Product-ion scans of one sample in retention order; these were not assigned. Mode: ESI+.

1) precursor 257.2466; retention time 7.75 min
BIG PEAKS [> 30 %]: 97.988 103.075 135.115 153.125 195.046 214.101 253.901.

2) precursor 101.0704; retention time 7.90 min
BIG PEAKS [> 30 %]: 101.069. MID-SIZE PEAKS [10–30 %]: 79.020 88.022 97.028. SMALL PEAKS [≤ 10 %]: 90.945 98.008.

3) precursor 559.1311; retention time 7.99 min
BIG PEAKS [> 30 %]: 559.129. SMALL PEAKS [≤ 10 %]: 160.902 182.934 214.863 225.041 226.058 232.885 244.018 326.724 336.888 337.850 372.096 376.747 384.808 400.743 422.904 427.301 427.872 428.845 472.903 473.124 498.797 503.058 510.844 526.469 555.327 556.401 557.076.

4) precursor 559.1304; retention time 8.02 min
BIG PEAKS [> 30 %]: 559.129. MID-SIZE PEAKS [10–30 %]: 517.410 526.059 557.251. SMALL PEAKS [≤ 10 %]: 148.181 172.876 187.980 225.063 235.198 248.952 288.920 296.812 304.902 308.913 308.952 320.983 354.079 404.967 431.805 448.117 465.339 470.696 496.721 514.929 533.930 555.814 556.237 556.510.

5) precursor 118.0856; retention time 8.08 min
BIG PEAKS [> 30 %]: 118.086. MID-SIZE PEAKS [10–30 %]: 91.052.

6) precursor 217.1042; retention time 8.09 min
BIG PEAKS [> 30 %]: 217.103. MID-SIZE PEAKS [10–30 %]: 204.052. SMALL PEAKS [≤ 10 %]: 80.950 115.036 133.929 151.983 174.954 176.956 194.981 195.936 210.840 214.028.

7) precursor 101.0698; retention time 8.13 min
BIG PEAKS [> 30 %]: 101.071. MID-SIZE PEAKS [10–30 %]: 79.018 88.022 98.006. SMALL PEAKS [≤ 10 %]: 90.004 90.948 97.028 98.907.

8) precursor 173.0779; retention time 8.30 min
BIG PEAKS [> 30 %]: 173.078. MID-SIZE PEAKS [10–30 %]: 126.973 130.063 155.082. SMALL PEAKS [≤ 10 %]: 114.944 131.032 150.017 151.986.

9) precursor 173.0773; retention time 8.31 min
BIG PEAKS [> 30 %]: 173.077. SMALL PEAKS [≤ 10 %]: 128.106 131.927 148.974 149.938 150.015.

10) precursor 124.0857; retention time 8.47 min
BIG PEAKS [> 30 %]: 124.086. SMALL PEAKS [≤ 10 %]: 79.015 100.029 116.974.

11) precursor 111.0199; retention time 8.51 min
BIG PEAKS [> 30 %]: 87.006 88.003 96.008 97.010 100.012 106.015 109.019. MID-SIZE PEAKS [10–30 %]: 79.001 107.006 108.018.

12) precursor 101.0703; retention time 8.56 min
BIG PEAKS [> 30 %]: 101.069. SMALL PEAKS [≤ 10 %]: 79.972 97.028 98.008.

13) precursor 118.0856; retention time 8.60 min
BIG PEAKS [> 30 %]: 118.085. SMALL PEAKS [≤ 10 %]: 94.948.

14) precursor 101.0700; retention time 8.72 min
BIG PEAKS [> 30 %]: 101.069. MID-SIZE PEAKS [10–30 %]: 79.018 88.026 98.009. SMALL PEAKS [≤ 10 %]: 89.000.

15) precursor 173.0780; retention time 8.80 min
BIG PEAKS [> 30 %]: 173.077. MID-SIZE PEAKS [10–30 %]: 155.975. SMALL PEAKS [≤ 10 %]: 128.109 132.900 153.957 155.035.

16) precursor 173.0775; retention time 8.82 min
BIG PEAKS [> 30 %]: 173.078. SMALL PEAKS [≤ 10 %]: 114.046 145.001 145.042 151.937.

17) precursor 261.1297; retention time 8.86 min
BIG PEAKS [> 30 %]: 261.130. MID-SIZE PEAKS [10–30 %]: 188.101 219.984 220.862 230.055 230.860 234.158. SMALL PEAKS [≤ 10 %]: 80.948 241.862 257.009.

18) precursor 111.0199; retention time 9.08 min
BIG PEAKS [> 30 %]: 88.003 97.008 98.012 100.010 106.016 109.019. MID-SIZE PEAKS [10–30 %]: 87.004 91.008 99.015 111.021. SMALL PEAKS [≤ 10 %]: 108.015.

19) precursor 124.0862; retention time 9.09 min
BIG PEAKS [> 30 %]: 124.087. MID-SIZE PEAKS [10–30 %]: 109.041. SMALL PEAKS [≤ 10 %]: 84.054 84.954 115.960.

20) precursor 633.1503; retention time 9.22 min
BIG PEAKS [> 30 %]: 633.148. SMALL PEAKS [≤ 10 %]: 80.944 82.943 188.971 297.905 301.058 301.142 313.918 346.789 371.110 372.092 373.098 374.081 430.021 430.794 447.142 456.868 494.005 496.671 523.433 586.527 589.913 598.405 598.457 627.468 629.450 631.397 631.633.

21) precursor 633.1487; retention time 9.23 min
BIG PEAKS [> 30 %]: 633.153. SMALL PEAKS [≤ 10 %]: 168.049 221.077 223.069 225.041 226.946 251.915 285.012 285.114 299.057 300.061 301.070 310.948 312.824 324.771 370.023 371.107 372.100 374.044 374.096 447.144 448.127 489.672 533.961 570.204 576.592 588.586 630.453.

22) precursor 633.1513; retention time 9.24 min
BIG PEAKS [> 30 %]: 633.149. SMALL PEAKS [≤ 10 %]: 80.948 91.056 199.124 203.033 224.058 225.042 228.044 242.849 266.832 276.827 299.075 319.920 364.769 371.103 372.065 372.104 373.103 406.954 476.844 484.685 505.015 511.808 568.876 580.119 584.881 598.392 631.428.

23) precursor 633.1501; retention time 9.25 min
BIG PEAKS [> 30 %]: 633.148. MID-SIZE PEAKS [10–30 %]: 357.067. SMALL PEAKS [≤ 10 %]: 82.948 175.038 185.883 223.068 242.850 259.993 283.266 299.082 365.113 373.053 374.095 374.895 441.721 447.121 448.758 454.710 458.327 463.792 466.961 509.747 532.634 545.849 587.993 597.171 615.394 630.461.

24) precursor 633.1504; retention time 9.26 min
BIG PEAKS [> 30 %]: 633.151. SMALL PEAKS [≤ 10 %]: 100.062 116.975 208.032 223.075 280.971 286.002 317.096 356.069 357.064 360.026 361.033 371.087 373.096 392.113 400.722 426.916 493.003 504.692 518.008 523.213 568.876 586.616 590.024 590.941 606.810 624.055 630.276.

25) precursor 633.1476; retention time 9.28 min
BIG PEAKS [> 30 %]: 633.147. SMALL PEAKS [≤ 10 %]: 167.054 168.041 222.011 267.006 286.008 299.065 300.803 314.768 338.916 342.871 344.822 372.103 373.107 384.737 426.909 436.771 438.061 477.025 486.883 563.667 585.664 590.092 592.746 613.122 630.104 631.405 631.450.

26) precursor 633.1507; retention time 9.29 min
BIG PEAKS [> 30 %]: 633.148. SMALL PEAKS [≤ 10 %]: 101.070 120.079 162.903 185.922 227.039 249.873 265.021 286.996 306.825 326.760 376.091 388.790 390.121 425.379 426.963 429.002 441.979 445.122 449.118 455.723 516.781 533.934 552.542 560.655 572.380 594.062 630.453.

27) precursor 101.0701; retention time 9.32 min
BIG PEAKS [> 30 %]: 101.070. MID-SIZE PEAKS [10–30 %]: 98.006.

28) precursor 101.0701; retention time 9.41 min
BIG PEAKS [> 30 %]: 101.071. MID-SIZE PEAKS [10–30 %]: 98.006. SMALL PEAKS [≤ 10 %]: 79.015.

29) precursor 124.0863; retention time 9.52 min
BIG PEAKS [> 30 %]: 124.086. SMALL PEAKS [≤ 10 %]: 77.995 113.962.

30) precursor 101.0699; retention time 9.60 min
BIG PEAKS [> 30 %]: 101.070. MID-SIZE PEAKS [10–30 %]: 98.006. SMALL PEAKS [≤ 10 %]: 89.000 97.010.

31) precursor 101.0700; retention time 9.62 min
BIG PEAKS [> 30 %]: 101.069. SMALL PEAKS [≤ 10 %]: 97.029.

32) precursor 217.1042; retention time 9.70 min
BIG PEAKS [> 30 %]: 217.102. SMALL PEAKS [≤ 10 %]: 133.927 147.104 198.074 215.088.

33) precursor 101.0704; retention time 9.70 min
BIG PEAKS [> 30 %]: 101.071. SMALL PEAKS [≤ 10 %]: 97.512.

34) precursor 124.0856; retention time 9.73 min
BIG PEAKS [> 30 %]: 124.086. SMALL PEAKS [≤ 10 %]: 101.946 107.061 116.972.

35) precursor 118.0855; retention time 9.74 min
BIG PEAKS [> 30 %]: 118.085. MID-SIZE PEAKS [10–30 %]: 116.969 117.960. SMALL PEAKS [≤ 10 %]: 117.013.

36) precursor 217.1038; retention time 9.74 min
BIG PEAKS [> 30 %]: 217.105. MID-SIZE PEAKS [10–30 %]: 78.113 151.943. SMALL PEAKS [≤ 10 %]: 215.219.

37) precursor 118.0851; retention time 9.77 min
BIG PEAKS [> 30 %]: 118.085. SMALL PEAKS [≤ 10 %]: 94.944.

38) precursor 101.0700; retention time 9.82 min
BIG PEAKS [> 30 %]: 101.070. MID-SIZE PEAKS [10–30 %]: 89.000. SMALL PEAKS [≤ 10 %]: 83.048 94.943 98.006.

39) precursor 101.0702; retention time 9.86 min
BIG PEAKS [> 30 %]: 101.070. MID-SIZE PEAKS [10–30 %]: 98.008. SMALL PEAKS [≤ 10 %]: 84.991 88.023 97.029.

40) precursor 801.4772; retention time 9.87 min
BIG PEAKS [> 30 %]: 801.477. SMALL PEAKS [≤ 10 %]: 125.093 182.115 184.071 194.081 199.130 201.142 203.124 207.086 221.114 304.814 335.011 383.225 383.247 405.227 419.244 438.724 560.852 581.404 603.358 696.957 718.497 725.734 764.383 779.496 780.498 797.509 798.527.

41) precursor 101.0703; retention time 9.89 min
BIG PEAKS [> 30 %]: 101.070. SMALL PEAKS [≤ 10 %]: 98.006 98.501.

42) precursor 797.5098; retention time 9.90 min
BIG PEAKS [> 30 %]: 125.098 181.122 199.133 221.115 383.247 405.221 419.237 603.367 779.493 780.501 797.518. MID-SIZE PEAKS [10–30 %]: 111.084 126.098 143.067 167.105 182.128 184.071 184.892 185.115 397.260 507.807 604.364 663.176 795.262. SMALL PEAKS [≤ 10 %]: 81.068 124.937 424.789 779.414.

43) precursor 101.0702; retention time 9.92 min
BIG PEAKS [> 30 %]: 101.069. MID-SIZE PEAKS [10–30 %]: 98.002. SMALL PEAKS [≤ 10 %]: 79.430.

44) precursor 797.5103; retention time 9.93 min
BIG PEAKS [> 30 %]: 181.121 199.133 200.133 221.115 397.257 405.225 779.495 780.499 797.511. MID-SIZE PEAKS [10–30 %]: 107.901 135.114 143.074 145.103 181.094 182.124 185.119 187.149 207.101 383.254 391.909 419.240 428.809 581.374 603.312 603.352 630.950 700.819 704.578.

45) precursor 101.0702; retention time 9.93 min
BIG PEAKS [> 30 %]: 101.069. MID-SIZE PEAKS [10–30 %]: 89.000 98.006.

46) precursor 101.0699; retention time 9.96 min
BIG PEAKS [> 30 %]: 101.070. MID-SIZE PEAKS [10–30 %]: 98.007. SMALL PEAKS [≤ 10 %]: 78.999.

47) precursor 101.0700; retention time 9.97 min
BIG PEAKS [> 30 %]: 101.071. MID-SIZE PEAKS [10–30 %]: 98.008. SMALL PEAKS [≤ 10 %]: 80.046 93.055.

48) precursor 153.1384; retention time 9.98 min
BIG PEAKS [> 30 %]: 153.140. MID-SIZE PEAKS [10–30 %]: 120.022 125.954.

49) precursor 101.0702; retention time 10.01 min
BIG PEAKS [> 30 %]: 101.070. SMALL PEAKS [≤ 10 %]: 98.004.

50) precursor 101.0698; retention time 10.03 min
BIG PEAKS [> 30 %]: 101.070. MID-SIZE PEAKS [10–30 %]: 98.009.

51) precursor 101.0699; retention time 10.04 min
BIG PEAKS [> 30 %]: 101.070. MID-SIZE PEAKS [10–30 %]: 98.007. SMALL PEAKS [≤ 10 %]: 90.945.

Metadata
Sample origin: Mus musculus
Acquired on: Bruker impact HD (Q-TOF)
Study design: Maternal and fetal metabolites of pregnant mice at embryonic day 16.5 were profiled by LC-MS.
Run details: time: embryonic day 16.5
Study: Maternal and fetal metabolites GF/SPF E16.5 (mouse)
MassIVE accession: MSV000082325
